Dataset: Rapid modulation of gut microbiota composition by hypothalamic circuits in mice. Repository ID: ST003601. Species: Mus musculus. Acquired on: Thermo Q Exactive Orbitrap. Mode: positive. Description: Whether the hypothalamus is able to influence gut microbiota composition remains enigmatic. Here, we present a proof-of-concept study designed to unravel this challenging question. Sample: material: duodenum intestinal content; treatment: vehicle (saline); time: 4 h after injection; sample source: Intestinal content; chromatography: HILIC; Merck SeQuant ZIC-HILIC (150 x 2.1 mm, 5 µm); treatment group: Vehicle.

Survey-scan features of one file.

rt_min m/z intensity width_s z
20.66 125.9858 2.2e5 39 -
20.66 210.9636 9.5e4 45 -
20.66 237.9244 4.4e4 48 -
20.83 141.1134 4.7e5 48 -
20.83 85.0760 1.3e5 13 -
20.83 108.0575 7.9e4 222 -
20.83 155.0925 4.0e4 26 -
20.88 130.1590 1.0e6 29 -
20.88 172.1331 3.7e4 399 -
20.99 167.0826 3.3e4 13 -
20.99 183.0844 3.3e4 16 -
21.09 662.5714 7.3e4 427 -
21.15 130.1590 9.9e5 22 -
21.15 79.9898 5.9e5 22 -
21.15 114.0623 2.2e5 51 -
21.15 201.1233 4.1e4 29 -
21.15 96.0574 3.5e4 158 -
21.15 143.1178 3.5e4 267 -
21.20 638.5716 9.3e4 363 -
21.30 83.0578 3.3e5 58 -
21.46 66.0340 1.6e5 19 -
21.52 130.1590 1.0e6 19 -
21.52 76.0393 8.7e5 74 -
21.52 114.0624 2.0e5 51 -
21.52 154.9901 6.0e4 601 -
21.57 104.0706 7.0e5 51 -
21.63 72.0808 9.6e5 10 -
21.63 79.9897 4.9e5 38 -
21.68 83.0408 7.3e4 32 -
21.68 134.0634 4.8e4 604 -
21.79 151.0614 1.7e6 109 -
21.79 111.0893 1.4e5 19 -
21.79 90.1043 7.6e4 19 -
21.79 174.0847 7.2e4 19 -
21.79 189.0319 4.5e4 16 -
21.79 424.3051 3.5e4 93 -
21.84 144.9821 1.1e6 26 -
21.84 74.0601 1.1e6 289 -
21.84 130.1590 1.0e6 13 -
21.84 141.1134 5.0e5 29 -
21.84 60.0447 2.3e5 334 -
21.84 123.0854 1.8e5 703 -
21.84 118.0661 6.8e4 16 -
21.84 152.0540 3.7e4 42 -
21.84 156.1018 3.5e4 402 -
21.84 114.1276 3.5e4 26 -
21.84 154.0861 3.4e4 167 -
21.84 90.0943 3.4e4 61 -
21.84 188.1756 3.3e4 22 -
21.84 129.1046 3.3e4 84 -
21.89 114.0337 7.9e4 93 -
21.89 202.1549 6.2e4 498 -
21.89 114.0551 4.9e4 80 -
21.89 217.1545 3.4e4 113 -
21.95 114.0624 2.1e5 55 -
21.95 114.0621 2.0e5 29 -
21.95 81.0422 8.6e4 58 -
22.00 114.0750 3.3e4 116 -
22.16 110.0600 1.1e5 180 -
22.27 151.0614 1.5e6 36 -
22.32 114.0347 4.1e4 16 -
22.43 144.9821 1.3e6 36 -
22.43 130.1590 1.1e6 64 -
22.43 88.0757 1.0e6 52 -
22.43 79.9897 5.5e5 42 -
22.43 197.0007 4.8e5 559 1
22.43 102.0914 2.9e5 571 -
22.43 66.0340 1.9e5 103 -
22.43 96.0443 1.6e5 610 -
22.43 108.0575 8.5e4 109 -
22.43 635.5434 4.7e4 376 -
22.43 174.1348 4.5e4 16 -
22.43 639.5740 4.0e4 411 -
22.43 223.9615 3.9e4 199 -
22.43 199.9171 3.6e4 142 -
22.43 164.1069 3.4e4 620 -
22.43 195.0054 3.2e4 299 -
22.48 81.0426 9.8e4 90 -
22.48 155.9738 3.9e4 328 -
22.54 114.0628 1.6e5 26 -
22.59 76.0393 5.7e5 16 -
22.59 104.0706 5.4e5 32 -
22.59 82.0481 5.3e5 26 -
22.59 174.9532 3.3e4 100 -
22.65 83.0398 1.3e5 48 -
22.65 114.0334 6.2e4 58 -
22.75 209.9459 1.7e5 388 -
22.91 88.0757 9.6e5 16 -
22.97 663.5736 4.1e4 151 -
22.97 230.9147 3.4e4 100 -
23.02 144.9821 1.3e6 42 -
23.02 79.9897 5.5e5 74 -
23.02 636.5541 4.1e4 382 -
23.07 141.1134 4.6e5 48 -
23.07 168.1230 1.7e5 540 -
23.07 131.1623 1.0e5 748 -
23.07 196.0968 7.4e4 174 -
23.13 293.8954 3.7e4 42 -
23.13 90.0942 3.3e4 29 -
23.24 142.9480 7.6e4 48 -
23.24 135.0028 5.8e4 164 -
23.24 250.9027 4.1e4 123 -
23.24 181.8992 3.5e4 161 -
23.29 192.9443 2.7e5 106 -
23.29 114.0622 1.7e5 71 -
23.29 208.9182 1.1e5 58 -
23.29 158.9640 8.9e4 286 -
23.29 175.9541 7.4e4 177 -
23.34 115.0695 1.2e6 231 1
23.34 136.0617 1.1e6 578 1
23.34 88.0757 9.7e5 32 -
23.34 268.1037 6.0e5 825 -
23.34 177.1021 2.2e5 13 -
23.34 90.9766 1.4e5 347 -
23.34 83.0811 1.1e5 81 -
23.34 165.9254 1.0e5 113 -
23.34 114.0994 7.1e4 48 -
23.34 277.9216 6.7e4 48 -
23.34 114.0344 5.6e4 36 -
23.34 142.9385 4.2e4 58 -
23.34 167.9223 3.5e4 52 -
23.34 121.0840 3.4e4 106 -
23.34 243.9413 3.3e4 52 -
23.34 129.1046 3.3e4 221 -
23.40 83.0405 1.3e5 58 -
23.40 105.0739 3.6e4 39 -
23.56 104.0706 8.1e5 74 -
23.56 76.0393 7.1e5 68 -
23.56 150.0583 6.3e5 52 -
23.56 72.0808 4.0e5 48 -
23.56 118.0662 8.1e4 26 -
23.56 114.0552 6.5e4 87 -
23.61 88.0757 9.8e5 16 -
23.61 130.1590 9.8e5 48 -
23.61 141.1134 4.3e5 32 -
23.61 61.0399 2.7e5 154 -
23.61 167.0815 3.3e4 90 -
23.67 226.0119 3.3e5 45 -
23.67 243.0020 1.2e5 48 -
23.67 634.5402 1.0e5 408 -
23.67 83.0559 1.0e5 32 -
23.67 203.9710 8.5e4 61 -
23.67 610.5400 8.2e4 565 1
23.67 215.9837 7.6e4 48 -
23.67 178.1225 6.1e4 296 -
23.67 182.0221 4.4e4 39 -
23.67 217.9793 3.8e4 61 -
23.67 174.9566 3.6e4 77 -
23.72 184.9855 9.4e5 45 1
23.72 199.0011 4.2e5 42 1
23.72 228.0073 1.3e5 42 -
23.72 183.0098 6.3e4 55 -
23.72 143.9585 3.3e4 55 -
23.77 139.9878 3.5e5 55 -
23.77 201.9756 2.0e5 68 -
23.77 181.0143 1.5e5 45 -
23.77 141.9833 1.4e5 48 -
23.77 121.0647 1.4e5 42 -
23.77 211.9462 6.7e4 48 -
23.77 114.0333 5.6e4 58 -
23.77 244.9974 4.7e4 71 -
23.77 188.9784 4.7e4 39 -
23.77 396.3102 3.8e4 645 -
23.77 132.5311 3.8e4 32 -
23.77 140.9956 3.7e4 32 -
23.77 75.0917 3.3e4 42 -
23.88 131.5335 5.3e4 39 -
24.04 88.0757 9.6e5 19 -
24.04 79.9897 4.7e5 16 -
24.04 94.0525 3.5e5 55 -
24.04 111.0201 4.0e4 48 -
24.04 96.0573 3.3e4 35 -
24.10 141.1134 4.5e5 83 -
24.42 88.0757 9.1e5 144 -
24.42 79.9897 4.7e5 19 -
24.42 72.0808 3.2e5 38 -
24.42 84.0662 4.5e4 13 -
24.42 96.0573 3.4e4 22 -
24.47 130.1590 1.0e6 26 -
24.74 144.9821 1.4e6 96 -
24.79 130.1590 9.4e5 22 -
24.79 76.0393 5.4e5 64 -
24.79 121.0648 1.2e5 186 -
24.79 110.0600 8.7e4 118 -
24.79 183.9887 6.5e4 320 -
24.79 215.1389 4.3e4 48 -
24.84 79.9897 5.1e5 64 -
24.84 225.2071 1.1e5 61 -
24.84 132.0031 3.8e4 109 -
24.90 83.0804 1.6e5 77 -
25.00 144.9821 1.5e6 45 -
25.00 72.0808 3.5e5 19 -
25.00 218.9810 4.4e4 199 -
25.00 388.3051 4.0e4 259 -
25.00 425.3368 3.7e4 256 -
25.06 228.1340 4.2e4 170 -
25.11 94.0525 3.9e5 48 -
25.11 114.0336 4.7e4 151 -
25.16 348.3103 4.5e4 115 -
25.16 195.9934 4.1e4 147 -
